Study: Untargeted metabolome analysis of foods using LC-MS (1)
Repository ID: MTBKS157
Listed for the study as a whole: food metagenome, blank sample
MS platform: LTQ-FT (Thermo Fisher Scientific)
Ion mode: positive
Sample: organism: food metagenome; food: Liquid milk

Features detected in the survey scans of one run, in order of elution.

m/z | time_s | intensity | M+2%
566.316 | 2578 | 1.6e6 | -
566.917 | 2578 | 1.2e6 | -
707.895 | 2578 | 1.0e6 | -
707.643 | 2578 | 5.9e5 | -
567.118 | 2578 | 5.0e5 | -
943.523 | 2578 | 1.9e5 | -
847.477 | 2583 | 7.7e4 | -
847.677 | 2583 | 7.6e4 | -
511.806 | 2588 | 5.1e5 | -
847.877 | 2588 | 6.7e4 | -
682.218 | 2598 | 6.1e4 | -
790.415 | 2601 | 3.4e5 | -
790.665 | 2601 | 3.2e5 | -
1240.664 | 2601 | 1.2e5 | -
1053.554 | 2601 | 7.6e4 | -
818.060 | 2601 | 6.3e4 | -
718.894 | 2605 | 3.4e5 | -
718.725 | 2605 | 2.5e5 | -
862.470 | 2605 | 2.3e5 | -
862.272 | 2605 | 1.9e5 | -
862.672 | 2605 | 1.7e5 | -
719.227 | 2605 | 1.4e5 | -
862.873 | 2605 | 1.4e5 | -
194.081 | 2605 | 1.2e5 | -
718.560 | 2605 | 9.4e4 | -
664.875 | 2610 | 2.9e6 | -
797.650 | 2610 | 2.8e6 | -
664.708 | 2610 | 2.5e6 | -
797.449 | 2610 | 2.3e6 | -
797.849 | 2610 | 2.1e6 | -
798.051 | 2610 | 1.5e6 | -
665.209 | 2610 | 1.3e6 | -
664.541 | 2610 | 1.1e6 | -
797.248 | 2610 | 1.0e6 | -
996.813 | 2610 | 3.3e5 | -
996.564 | 2610 | 3.2e5 | -
1037.505 | 2610 | 2.1e5 | -
570.036 | 2610 | 2.1e5 | -
570.181 | 2610 | 1.7e5 | -
569.893 | 2610 | 1.5e5 | -
996.311 | 2610 | 1.5e5 | -
1037.844 | 2610 | 1.5e5 | -
570.323 | 2610 | 1.2e5 | -
1007.507 | 2628 | 1.0e6 | -
774.205 | 2628 | 5.0e5 | -
774.005 | 2628 | 4.0e5 | -
774.405 | 2628 | 3.9e5 | -
672.002 | 2628 | 3.6e5 | -
645.340 | 2628 | 3.2e5 | -
1108.537 | 2628 | 3.1e5 | -
774.606 | 2628 | 2.8e5 | -
645.171 | 2628 | 2.3e5 | -
773.804 | 2628 | 1.9e5 | -
879.425 | 2628 | 1.5e5 | -
976.165 | 2628 | 1.1e5 | -
879.759 | 2628 | 9.9e4 | -
645.003 | 2628 | 9.7e4 | -
789.151 | 2628 | 7.5e4 | -
517.716 | 2628 | 6.6e4 | -
690.514 | 2632 | 1.3e5 | -
843.093 | 2632 | 8.2e4 | -
818.976 | 2632 | 7.1e4 | -
964.816 | 2635 | 7.8e4 | -
548.295 | 2635 | 6.6e4 | -
608.574 | 2645 | 3.6e5 | -
608.323 | 2645 | 2.9e5 | -
609.075 | 2645 | 1.3e5 | -
810.761 | 2645 | 1.1e5 | -
768.200 | 2649 | 1.3e5 | -
746.816 | 2658 | 3.1e5 | -
622.682 | 2658 | 1.8e5 | -
622.513 | 2658 | 1.6e5 | -
747.417 | 2658 | 1.4e5 | -
622.348 | 2658 | 9.2e4 | -
747.217 | 2664 | 2.3e5 | -
959.615 | 2677 | 4.5e5 | -
822.740 | 2685 | 8.6e4 | -
1010.519 | 2692 | 3.8e5 | -
1011.857 | 2692 | 1.3e5 | -
888.762 | 2697 | 3.2e5 | -
777.676 | 2697 | 2.6e5 | -
777.927 | 2697 | 2.3e5 | -
777.552 | 2697 | 1.8e5 | -
777.802 | 2697 | 1.8e5 | -
777.426 | 2699 | 1.0e5 | -
691.491 | 2699 | 8.4e4 | -
805.813 | 2699 | 7.1e4 | -
691.600 | 2699 | 6.1e4 | -
643.525 | 2703 | 3.8e5 | -
964.533 | 2703 | 1.9e5 | -
962.228 | 2703 | 9.7e4 | -
843.087 | 2703 | 9.3e4 | -
750.199 | 2703 | 7.9e4 | -
716.397 | 2703 | 6.4e4 | -
772.030 | 2706 | 9.2e5 | -
772.231 | 2706 | 7.5e5 | -
771.829 | 2706 | 7.4e5 | -
772.431 | 2706 | 5.0e5 | -
771.629 | 2706 | 3.8e5 | -
643.359 | 2706 | 3.1e5 | -
964.797 | 2706 | 2.6e5 | -
795.047 | 2706 | 2.4e5 | -
1454.252 | 2706 | 1.7e5 | -
643.859 | 2706 | 1.6e5 | -
643.190 | 2706 | 1.4e5 | -
965.286 | 2706 | 1.2e5 | -
747.079 | 2706 | 8.2e4 | -
613.788 | 2709 | 1.4e5 | -
993.057 | 2716 | 3.7e5 | -
993.302 | 2716 | 2.4e5 | -
873.423 | 2728 | 1.3e6 | -
1309.628 | 2728 | 9.2e5 | -
721.397 | 2728 | 2.3e5 | -
849.897 | 2728 | 9.7e4 | -
675.870 | 2732 | 1.0e6 | -
676.121 | 2732 | 8.9e5 | -
675.620 | 2732 | 6.3e5 | -
883.671 | 2737 | 1.6e5 | -
563.833 | 2737 | 1.4e5 | -
964.816 | 2740 | 1.8e5 | -
560.316 | 2740 | 1.1e5 | -
1127.630 | 2740 | 1.1e5 | -
517.714 | 2743 | 1.7e5 | -
959.673 | 2743 | 1.5e5 | -
1124.109 | 2743 | 1.3e5 | -
677.020 | 2743 | 1.2e5 | -
520.714 | 2743 | 9.7e4 | -
562.069 | 2745 | 9.0e4 | -
838.843 | 2747 | 1.8e5 | -
838.647 | 2751 | 1.4e5 | -
721.396 | 2761 | 1.0e5 | -
721.199 | 2764 | 6.2e4 | -
962.239 | 2773 | 1.5e5 | -
480.490 | 2773 | 7.2e4 | -
1381.043 | 2775 | 8.8e4 | -
959.684 | 2778 | 1.2e5 | -
563.828 | 2778 | 9.9e4 | -
839.159 | 2778 | 6.5e4 | -
863.436 | 2781 | 2.1e5 | -
942.568 | 2781 | 1.9e5 | -
983.759 | 2787 | 3.0e5 | -
983.555 | 2787 | 2.6e5 | -
984.156 | 2787 | 2.3e5 | -
773.049 | 2790 | 1.4e5 | -
966.130 | 2790 | 1.0e5 | -
1006.375 | 2794 | 8.6e5 | -
1006.774 | 2794 | 6.8e5 | -
882.907 | 2794 | 4.7e5 | -
940.737 | 2794 | 4.4e5 | -
940.941 | 2794 | 4.2e5 | -
1006.974 | 2794 | 3.8e5 | -
940.537 | 2794 | 3.1e5 | -
772.674 | 2794 | 3.0e5 | -
941.145 | 2794 | 2.7e5 | -
772.801 | 2794 | 2.5e5 | -
772.928 | 2794 | 2.5e5 | -
687.043 | 2794 | 1.7e5 | -
1006.578 | 2796 | 7.2e5 | -
920.700 | 2806 | 1.3e5 | -
1046.594 | 2808 | 9.7e5 | -
1046.409 | 2808 | 8.3e5 | -
859.968 | 2808 | 2.2e5 | -
789.181 | 2808 | 2.2e5 | -
747.084 | 2814 | 2.3e5 | -
1066.415 | 2816 | 1.1e6 | -
1066.215 | 2817 | 1.4e6 | -
1054.554 | 2827 | 9.0e5 | -
964.819 | 2830 | 4.9e5 | -
967.408 | 2833 | 4.9e5 | -
613.696 | 2833 | 2.5e5 | -
962.233 | 2836 | 6.4e5 | -
750.203 | 2836 | 5.7e5 | -
610.561 | 2836 | 4.1e5 | -
843.093 | 2839 | 6.6e5 | -
1124.097 | 2839 | 4.7e5 | -
560.317 | 2842 | 4.6e5 | -
910.653 | 2845 | 3.1e6 | -
519.210 | 2845 | 5.6e5 | -
562.951 | 2848 | 6.5e5 | -
517.714 | 2848 | 6.4e5 | -
677.020 | 2848 | 4.1e5 | -
748.641 | 2848 | 3.5e5 | -
612.643 | 2852 | 6.4e5 | -
562.070 | 2852 | 5.9e5 | -
563.834 | 2852 | 3.2e5 | -
964.827 | 2855 | 7.7e5 | -
516.970 | 2855 | 4.4e5 | -
920.761 | 2859 | 3.8e5 | -
483.720 | 2861 | 2.3e5 | -
964.800 | 2866 | 3.6e5 | -
967.412 | 2879 | 2.1e5 | -
1097.387 | 2880 | 3.4e5 | -
1097.120 | 2883 | 4.3e5 | -
795.473 | 2889 | 5.6e5 | -
1121.887 | 2899 | 5.1e6 | -
1122.387 | 2899 | 2.9e6 | -
897.712 | 2899 | 2.1e6 | -
1122.633 | 2899 | 1.9e6 | -
897.912 | 2899 | 1.6e6 | -
897.511 | 2899 | 1.4e6 | -
562.070 | 2913 | 5.0e5 | -
612.645 | 2913 | 4.2e5 | -
516.973 | 2913 | 3.1e5 | -
1051.056 | 2913 | 3.1e5 | -
615.786 | 2913 | 2.5e5 | -
518.457 | 2913 | 2.3e5 | -
518.836 | 2913 | 1.9e5 | -
665.386 | 2931 | 1.7e5 | -
997.581 | 2934 | 3.0e5 | -
563.831 | 2936 | 1.3e5 | -
967.406 | 2948 | 9.9e4 | -
1124.099 | 2948 | 7.2e4 | -
935.511 | 2957 | 1.7e5 | -
1246.681 | 2957 | 9.0e4 | -
1247.633 | 2957 | 8.1e4 | -
935.262 | 2961 | 1.5e5 | -
906.496 | 2996 | 1.6e5 | -
906.749 | 2996 | 1.5e5 | -
1054.121 | 3001 | 2.9e5 | -
703.082 | 3001 | 2.5e5 | -
704.084 | 3001 | 1.0e5 | -
742.451 | 3010 | 3.0e5 | -
931.517 | 3015 | 4.5e6 | -
931.267 | 3015 | 4.0e6 | -
932.019 | 3015 | 2.2e6 | -
931.016 | 3015 | 1.8e6 | -
1241.016 | 3015 | 1.5e6 | -
935.522 | 3015 | 2.4e5 | -
944.996 | 3015 | 1.4e5 | -
936.277 | 3015 | 1.1e5 | -
756.199 | 3015 | 1.0e5 | -
750.202 | 3015 | 9.5e4 | -
935.263 | 3015 | 7.0e4 | -
685.428 | 3041 | 7.0e4 | -
1311.020 | 3057 | 8.6e4 | -
983.758 | 3057 | 8.3e4 | -
983.509 | 3057 | 7.3e4 | -
384.214 | 3087 | 1.5e5 | -
937.875 | 3206 | 1.8e5 | -
932.198 | 3211 | 1.2e6 | -
699.650 | 3211 | 1.3e5 | -
699.902 | 3211 | 1.3e5 | -
1397.804 | 3211 | 1.1e5 | -
699.400 | 3211 | 7.7e4 | -
713.379 | 3211 | 6.6e4 | -
713.129 | 3211 | 6.5e4 | -
970.540 | 3277 | 2.3e5 | -
412.246 | 3582 | 7.4e4 | -
466.316 | 3661 | 7.5e4 | 6
249.206 | 4323 | 6.5e4 | -
790.378 | 4330 | 8.0e5 | 14
404.206 | 4330 | 5.0e5 | -
387.180 | 4330 | 3.8e5 | 4
811.307 | 4333 | 1.6e5 | 22
418.222 | 4333 | 1.5e5 | -
500.238 | 4337 | 6.2e4 | -
650.176 | 4387 | 2.4e5 | -
253.085 | 4390 | 9.7e6 | 2
505.163 | 4390 | 2.4e6 | 8
776.214 | 4390 | 2.3e5 | -
843.094 | 4393 | 6.9e4 | -
478.292 | 4751 | 8.5e4 | 5
468.308 | 4798 | 2.1e5 | 4
478.292 | 4841 | 4.0e5 | 5
341.250 | 4988 | 6.3e4 | -
454.292 | 5133 | 2.6e5 | 4
480.308 | 5172 | 1.5e5 | 5
480.308 | 5294 | 8.5e5 | 6
959.608 | 5294 | 1.3e5 | 21
520.339 | 5319 | 1.2e5 | -
848.514 | 5360 | 7.6e4 | 17
804.488 | 5381 | 9.4e4 | 16
760.462 | 5400 | 1.1e5 | 12
716.436 | 5417 | 9.6e4 | 11
672.410 | 5439 | 7.3e4 | 11
854.582 | 5574 | 8.7e4 | 16
810.557 | 5588 | 1.0e5 | 13
766.530 | 5609 | 1.1e5 | 11
722.504 | 5630 | 1.2e5 | 11
678.478 | 5652 | 1.1e5 | 11
634.452 | 5671 | 8.7e4 | 9
303.253 | 5731 | 1.4e5 | -
597.527 | 5731 | 6.3e4 | 13
952.578 | 5804 | 8.7e4 | 24
908.552 | 5820 | 1.1e5 | 19
327.271 | 5831 | 9.8e4 | -
864.525 | 5838 | 1.1e5 | 21
820.499 | 5850 | 9.8e4 | 17
520.269 | 5862 | 1.4e5 | 6
573.296 | 5862 | 9.3e4 | 8
506.254 | 5862 | 8.6e4 | 7
489.227 | 5862 | 7.0e4 | 6
776.473 | 5869 | 8.6e4 | 13
732.447 | 5887 | 6.5e4 | 14
639.543 | 6008 | 6.3e4 | -
654.332 | 6062 | 1.6e5 | -
637.305 | 6062 | 1.3e5 | -
707.358 | 6062 | 6.7e4 | -
280.263 | 6073 | 3.1e5 | -
592.549 | 6073 | 7.4e4 | 12
625.559 | 6127 | 3.1e5 | 14
937.846 | 6127 | 2.3e5 | 36
666.604 | 6142 | 1.2e5 | 19
643.587 | 6142 | 8.7e4 | 18
651.575 | 6156 | 1.6e5 | -
963.861 | 6156 | 1.4e5 | -
563.266 | 6164 | 8.4e4 | -
610.185 | 6167 | 1.3e5 | 43
937.848 | 6170 | 1.1e5 | 35
625.559 | 6174 | 9.1e4 | -
624.201 | 6177 | 8.1e4 | 43
667.567 | 6244 | 1.9e5 | 16
628.196 | 6293 | 6.3e4 | -
282.279 | 6297 | 5.8e5 | -
594.564 | 6297 | 2.4e5 | -
535.838 | 6308 | 2.6e5 | -
494.811 | 6308 | 1.5e5 | -
437.061 | 6308 | 1.4e5 | -
